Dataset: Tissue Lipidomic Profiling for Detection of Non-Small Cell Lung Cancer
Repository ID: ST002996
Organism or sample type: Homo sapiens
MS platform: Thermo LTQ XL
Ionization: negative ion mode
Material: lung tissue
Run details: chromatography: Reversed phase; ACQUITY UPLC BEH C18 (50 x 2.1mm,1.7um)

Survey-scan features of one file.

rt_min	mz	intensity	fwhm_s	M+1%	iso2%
0.94	395.2430	2.8e5	9	23	-
0.94	504.2722	2.6e5	8	-	-
0.94	711.3345	1.3e5	12	68	-
0.94	669.3243	1.2e5	14	-	-
0.94	179.0084	1.2e5	13	-	-
0.94	647.3184	1.0e5	9	-	-
0.94	172.8291	8.6e4	13	-	-
0.94	433.2348	7.9e4	8	-	-
0.94	818.4041	7.8e4	9	-	-
0.94	665.2911	6.9e4	9	-	-
0.94	591.3493	5.5e4	7	-	-
0.96	133.9980	4.3e5	7	-	-
0.96	295.2271	3.8e5	14	22	-
0.96	559.3032	2.3e5	6	-	-
0.96	170.8318	2.2e5	13	-	-
0.96	554.2867	2.0e5	21	38	-
0.96	676.9528	1.6e5	6	-	-
0.96	337.1420	1.4e5	5	-	-
0.96	243.1958	1.2e5	7	-	-
0.96	630.9470	1.2e5	7	-	-
0.96	284.2223	1.0e5	5	-	-
0.96	710.3903	9.8e4	6	-	-
0.96	264.1599	9.7e4	6	-	-
0.96	134.0344	7.6e4	9	-	-
0.96	107.0234	7.4e4	19	-	-
0.96	509.2170	7.1e4	5	-	-
0.96	283.1697	6.7e4	6	-	-
0.96	378.2408	6.1e4	5	-	-
0.98	444.3320	2.7e5	9	-	-
0.98	347.1709	2.4e5	8	-	-
0.98	325.2377	2.2e5	8	-	-
0.98	712.4033	1.9e5	10	47	-
0.98	750.4183	1.1e5	6	-	-
0.98	776.3989	1.1e5	17	-	-
0.98	663.3504	8.8e4	7	-	-
0.98	783.3911	8.5e4	14	-	-
0.98	681.3236	6.7e4	8	-	-
0.98	413.2538	6.5e4	6	-	-
0.98	512.3173	5.4e4	7	-	-
1.00	381.2307	5.7e5	9	21	-
